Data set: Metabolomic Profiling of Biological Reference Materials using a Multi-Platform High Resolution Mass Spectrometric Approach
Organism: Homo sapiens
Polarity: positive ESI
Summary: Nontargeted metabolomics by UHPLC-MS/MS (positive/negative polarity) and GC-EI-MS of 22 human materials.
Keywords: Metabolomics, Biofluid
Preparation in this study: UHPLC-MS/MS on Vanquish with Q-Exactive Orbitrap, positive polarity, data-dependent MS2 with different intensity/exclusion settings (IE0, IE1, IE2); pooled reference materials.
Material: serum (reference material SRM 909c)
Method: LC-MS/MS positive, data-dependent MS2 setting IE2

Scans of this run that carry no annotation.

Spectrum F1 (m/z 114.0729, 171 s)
strong (>30%): 72.937 90.948
medium (5-30%): 86.071 91.057 108.958
weak (<5%): 68.050 72.081 73.047 86.060 104.081

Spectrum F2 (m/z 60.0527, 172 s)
strong (>30%): 60.053
weak (<5%): 50.029 51.942 56.141

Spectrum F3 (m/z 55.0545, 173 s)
strong (>30%): 53.039 55.055
medium (5-30%): 53.003
weak (<5%): 51.023

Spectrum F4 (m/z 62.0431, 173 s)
strong (>30%): 62.043
weak (<5%): 51.521 53.107 59.521

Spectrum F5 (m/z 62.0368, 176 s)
strong (>30%): 62.037
weak (<5%): 59.521

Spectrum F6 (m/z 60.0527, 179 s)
strong (>30%): 60.053
weak (<5%): 54.006 54.820 55.524

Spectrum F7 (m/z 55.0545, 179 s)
strong (>30%): 53.039 55.054
medium (5-30%): 53.003
weak (<5%): 51.023

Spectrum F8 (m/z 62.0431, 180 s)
strong (>30%): 62.043
weak (<5%): 59.521

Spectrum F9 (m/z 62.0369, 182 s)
strong (>30%): 62.037
medium (5-30%): 59.521
weak (<5%): 60.064

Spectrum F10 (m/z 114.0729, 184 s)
strong (>30%): 72.937 90.948
medium (5-30%): 86.060 91.057 108.958
weak (<5%): 55.935 68.050 72.081 73.047 86.071 104.082

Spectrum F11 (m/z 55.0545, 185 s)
strong (>30%): 53.039 55.055
medium (5-30%): 53.003
weak (<5%): 51.023

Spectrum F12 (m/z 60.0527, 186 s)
strong (>30%): 60.045 60.053 60.081

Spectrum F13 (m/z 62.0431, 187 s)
strong (>30%): 62.037 62.043
medium (5-30%): 62.032
weak (<5%): 61.979

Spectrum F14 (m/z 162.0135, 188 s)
strong (>30%): 60.081 103.039 114.956 162.014
medium (5-30%): 86.079 102.091 111.074 115.965 116.070 116.972 117.965 117.979 119.037 144.065

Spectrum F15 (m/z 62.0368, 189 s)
strong (>30%): 62.037
medium (5-30%): 59.521
weak (<5%): 59.274

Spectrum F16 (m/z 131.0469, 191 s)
strong (>30%): 85.048
medium (5-30%): 84.044
weak (<5%): 57.053 71.929 89.940 107.950 125.961

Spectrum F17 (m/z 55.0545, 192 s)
strong (>30%): 53.039 55.055
medium (5-30%): 53.003
weak (<5%): 51.023

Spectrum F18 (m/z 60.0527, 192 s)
strong (>30%): 60.053
weak (<5%): 54.006

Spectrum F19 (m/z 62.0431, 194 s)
strong (>30%): 62.043
weak (<5%): 51.478 51.798 53.717 56.434 57.398

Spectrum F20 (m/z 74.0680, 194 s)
strong (>30%): 56.058
medium (5-30%): 56.050 57.034 57.045 74.068
weak (<5%): 50.488 52.990 53.385 54.042 55.935 59.582

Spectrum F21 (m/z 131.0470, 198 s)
strong (>30%): 85.048
medium (5-30%): 84.044
weak (<5%): 57.053 71.929 89.940 107.950 125.961

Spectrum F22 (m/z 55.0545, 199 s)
strong (>30%): 53.039 55.054
medium (5-30%): 53.002
weak (<5%): 51.023

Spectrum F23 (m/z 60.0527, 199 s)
strong (>30%): 60.053
weak (<5%): 54.006 54.947

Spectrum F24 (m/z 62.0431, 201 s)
strong (>30%): 62.037 62.043
medium (5-30%): 61.979 62.032

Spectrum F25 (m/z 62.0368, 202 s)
strong (>30%): 62.037
weak (<5%): 57.837

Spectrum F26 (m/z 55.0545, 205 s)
strong (>30%): 53.039 55.054
medium (5-30%): 53.003
weak (<5%): 51.023

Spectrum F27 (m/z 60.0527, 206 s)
strong (>30%): 60.045 60.053 60.081
weak (<5%): 59.931

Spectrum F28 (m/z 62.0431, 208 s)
strong (>30%): 62.043
weak (<5%): 58.710 59.521

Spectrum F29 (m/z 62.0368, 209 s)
strong (>30%): 62.037 62.043
medium (5-30%): 61.979 62.032

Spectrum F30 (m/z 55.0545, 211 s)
strong (>30%): 53.039 55.054
medium (5-30%): 53.003
weak (<5%): 51.023

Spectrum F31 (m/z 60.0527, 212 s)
strong (>30%): 60.045 60.053 60.081
weak (<5%): 59.930

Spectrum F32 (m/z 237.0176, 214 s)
strong (>30%): 155.996 174.007
medium (5-30%): 137.986 192.018 216.054
weak (<5%): 54.083 56.965 70.039 123.836 140.010 198.043 231.983

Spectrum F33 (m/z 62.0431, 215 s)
strong (>30%): 62.043
weak (<5%): 56.544 59.874

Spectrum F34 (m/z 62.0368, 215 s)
strong (>30%): 62.037
weak (<5%): 60.044

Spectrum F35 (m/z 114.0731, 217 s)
strong (>30%): 72.937 90.948
medium (5-30%): 86.071 91.057 108.958
weak (<5%): 55.935 68.050 72.044 72.081 73.047 86.060 104.082

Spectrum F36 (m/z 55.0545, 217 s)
strong (>30%): 53.039 55.055
medium (5-30%): 53.003
weak (<5%): 51.023

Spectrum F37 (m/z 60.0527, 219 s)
strong (>30%): 60.045 60.053 60.081

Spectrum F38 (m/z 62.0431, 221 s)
strong (>30%): 62.043
weak (<5%): 59.521

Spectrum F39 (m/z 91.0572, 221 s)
strong (>30%): 72.937 91.058
medium (5-30%): 73.047 79.021 91.053
weak (<5%): 55.055 55.935 61.011 62.034 62.990 65.039 73.084 81.000

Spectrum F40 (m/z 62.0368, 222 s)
strong (>30%): 62.037
medium (5-30%): 59.521
weak (<5%): 51.276 55.874 57.098

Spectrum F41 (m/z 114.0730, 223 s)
strong (>30%): 72.937 90.948
medium (5-30%): 91.057 108.958
weak (<5%): 55.935 68.050 72.044 72.081 73.047 86.060 86.071 104.082

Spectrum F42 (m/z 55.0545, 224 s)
strong (>30%): 53.039 55.054
medium (5-30%): 53.003
weak (<5%): 51.023

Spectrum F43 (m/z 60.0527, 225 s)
strong (>30%): 60.053
weak (<5%): 54.006

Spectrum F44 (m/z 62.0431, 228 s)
strong (>30%): 62.043
weak (<5%): 55.638 59.521

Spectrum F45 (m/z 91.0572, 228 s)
strong (>30%): 72.937 73.047 91.058
medium (5-30%): 79.021
weak (<5%): 55.935 61.011 62.990 65.039 75.026 81.000

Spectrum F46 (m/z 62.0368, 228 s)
strong (>30%): 62.037
medium (5-30%): 59.521
weak (<5%): 50.305

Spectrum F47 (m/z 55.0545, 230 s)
strong (>30%): 53.039 55.054
medium (5-30%): 53.002
weak (<5%): 51.023

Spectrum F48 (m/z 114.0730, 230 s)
strong (>30%): 72.937 90.947
medium (5-30%): 86.071 91.057 108.958
weak (<5%): 55.935 68.050 72.081 73.047 86.060 104.082

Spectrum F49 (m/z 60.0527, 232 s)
strong (>30%): 60.053
weak (<5%): 54.006

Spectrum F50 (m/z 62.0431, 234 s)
strong (>30%): 62.043
weak (<5%): 53.708 59.420 59.521

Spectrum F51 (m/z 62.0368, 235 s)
strong (>30%): 62.037
medium (5-30%): 59.521

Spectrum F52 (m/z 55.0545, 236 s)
strong (>30%): 53.039 55.054
medium (5-30%): 53.002
weak (<5%): 51.023

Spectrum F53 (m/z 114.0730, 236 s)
strong (>30%): 72.937 90.948
medium (5-30%): 91.057 108.958
weak (<5%): 55.935 68.049 72.044 72.081 73.047 77.992 86.071 104.082

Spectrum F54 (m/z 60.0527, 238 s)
strong (>30%): 60.053
weak (<5%): 54.006 58.042

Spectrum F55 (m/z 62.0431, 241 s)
strong (>30%): 62.043
weak (<5%): 50.418 59.521

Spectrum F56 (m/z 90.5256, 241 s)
strong (>30%): 72.937
medium (5-30%): 61.011 71.929 72.081 73.047 79.021
weak (<5%): 55.055 55.935 62.990 65.039 66.063 81.000 88.029

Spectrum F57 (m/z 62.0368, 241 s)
strong (>30%): 62.037
weak (<5%): 53.974 59.112

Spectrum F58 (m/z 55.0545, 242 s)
strong (>30%): 53.039 55.055
medium (5-30%): 53.002
weak (<5%): 51.023

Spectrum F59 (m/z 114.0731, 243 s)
strong (>30%): 72.937 90.948
medium (5-30%): 73.047 86.071 91.057 108.958
weak (<5%): 55.935 68.050 72.044 72.081 86.060 104.082

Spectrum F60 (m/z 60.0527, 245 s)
strong (>30%): 60.045 60.053 60.081
weak (<5%): 59.930

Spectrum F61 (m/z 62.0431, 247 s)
strong (>30%): 62.043
weak (<5%): 51.507 59.193

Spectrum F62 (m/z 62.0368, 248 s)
strong (>30%): 62.037 62.043
medium (5-30%): 62.032

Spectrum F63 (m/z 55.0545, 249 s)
strong (>30%): 53.039 55.055
medium (5-30%): 53.003

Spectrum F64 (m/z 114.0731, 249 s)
strong (>30%): 72.937 90.948
medium (5-30%): 91.057 108.958
weak (<5%): 55.935 68.049 72.081 73.047 86.071 104.082

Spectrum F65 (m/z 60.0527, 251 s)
strong (>30%): 60.053
weak (<5%): 54.006

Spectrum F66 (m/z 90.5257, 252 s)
strong (>30%): 72.937
medium (5-30%): 71.929 72.081 73.047 79.021
weak (<5%): 55.935 56.965 61.011 62.990 64.908 65.039 70.065 81.000

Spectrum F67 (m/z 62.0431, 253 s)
strong (>30%): 62.043
weak (<5%): 50.372 51.407 56.394 58.941

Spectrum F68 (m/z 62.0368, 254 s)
strong (>30%): 62.037
weak (<5%): 55.183 58.818

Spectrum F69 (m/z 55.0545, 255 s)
strong (>30%): 53.039 55.054
medium (5-30%): 53.003
weak (<5%): 51.023

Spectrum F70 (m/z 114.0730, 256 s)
strong (>30%): 72.937 90.948
medium (5-30%): 91.057 108.958
weak (<5%): 55.935 68.050 72.081 73.047 86.071 104.081

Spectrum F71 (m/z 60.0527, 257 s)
strong (>30%): 60.053
weak (<5%): 51.047

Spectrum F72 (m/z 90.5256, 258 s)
strong (>30%): 72.937
medium (5-30%): 71.929 72.081 73.047 79.021
weak (<5%): 55.935 56.965 61.011 62.990 65.039 70.065 73.084 81.000

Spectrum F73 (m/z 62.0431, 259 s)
strong (>30%): 62.043
weak (<5%): 59.521 59.780

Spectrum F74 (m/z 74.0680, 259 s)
strong (>30%): 56.058 74.068
medium (5-30%): 55.935 56.050 57.034
weak (<5%): 53.117 54.042 58.434 63.880 63.989 68.341
